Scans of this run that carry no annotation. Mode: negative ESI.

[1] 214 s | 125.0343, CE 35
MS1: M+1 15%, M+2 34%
54.3873 ... 302
64.2866 ... 349
76.5183 ... 331
79.7677 ... 365
95.3642 ... 334
97.7682 ... 351
102.7677 ... 385
115.4018 ... 378
125.0344 ... 1000

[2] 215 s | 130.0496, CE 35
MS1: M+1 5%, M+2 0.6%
88.0390 ... 1000
130.0495 ... 108

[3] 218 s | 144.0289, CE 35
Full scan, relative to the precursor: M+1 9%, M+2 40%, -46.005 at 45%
59.0124 ... 357
74.0232 ... 450
85.0281 ... 432
87.0072 ... 631
102.0546 ... 1000
134.1023 ... 315

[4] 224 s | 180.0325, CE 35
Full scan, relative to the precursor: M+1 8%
62.9627 ... 120
72.9916 ... 210
74.9925 ... 49
108.0441 ... 129
119.0490 ... 484
121.0282 ... 64
135.0440 ... 770
151.0151 ... 284
155.9469 ... 54
163.0388 ... 1000
164.0422 ... 95

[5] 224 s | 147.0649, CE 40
59.0124 ... 1000
68.9941 ... 370
70.0285 ... 550
71.0125 ... 391
71.0482 ... 284
85.0281 ... 571
87.0074 ... 723
101.0596 ... 341
118.9467 ... 306
147.0654 ... 797

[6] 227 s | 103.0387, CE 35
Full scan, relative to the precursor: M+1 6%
57.0332 ... 323
59.0125 ... 1000
60.0077 ... 171
103.0386 ... 750

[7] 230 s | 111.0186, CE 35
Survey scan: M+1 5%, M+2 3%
83.0124 ... 86
111.0186 ... 1000

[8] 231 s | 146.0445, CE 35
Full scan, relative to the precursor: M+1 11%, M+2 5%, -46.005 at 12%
53.9663 ... 317
59.0123 ... 1000
70.0284 ... 948
81.9109 ... 303
85.0280 ... 483
86.8729 ... 328
87.0072 ... 790
103.0574 ... 311
117.9908 ... 348
120.0655 ... 519
129.0183 ... 330

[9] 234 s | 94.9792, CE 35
76.9686 ... 1000
94.9791 ... 571

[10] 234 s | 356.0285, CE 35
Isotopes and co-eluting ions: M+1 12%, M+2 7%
79.9558 ... 43
166.0166 ... 1000

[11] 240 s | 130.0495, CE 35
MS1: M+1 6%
58.0285 ... 159
88.0390 ... 1000
130.0495 ... 132

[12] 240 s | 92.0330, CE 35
74.0225 ... 27
90.0174 ... 19
92.0331 ... 1000

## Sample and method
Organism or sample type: Mus musculus
MS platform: Thermo Q Exactive Orbitrap
Time: embryonic day 15
Treatment: 13C-glucose infusion of dam for 3 hours
Genotype: wild type dam
Material: fetal brain
Health: normal pregnancy (euglycemic)
Sample: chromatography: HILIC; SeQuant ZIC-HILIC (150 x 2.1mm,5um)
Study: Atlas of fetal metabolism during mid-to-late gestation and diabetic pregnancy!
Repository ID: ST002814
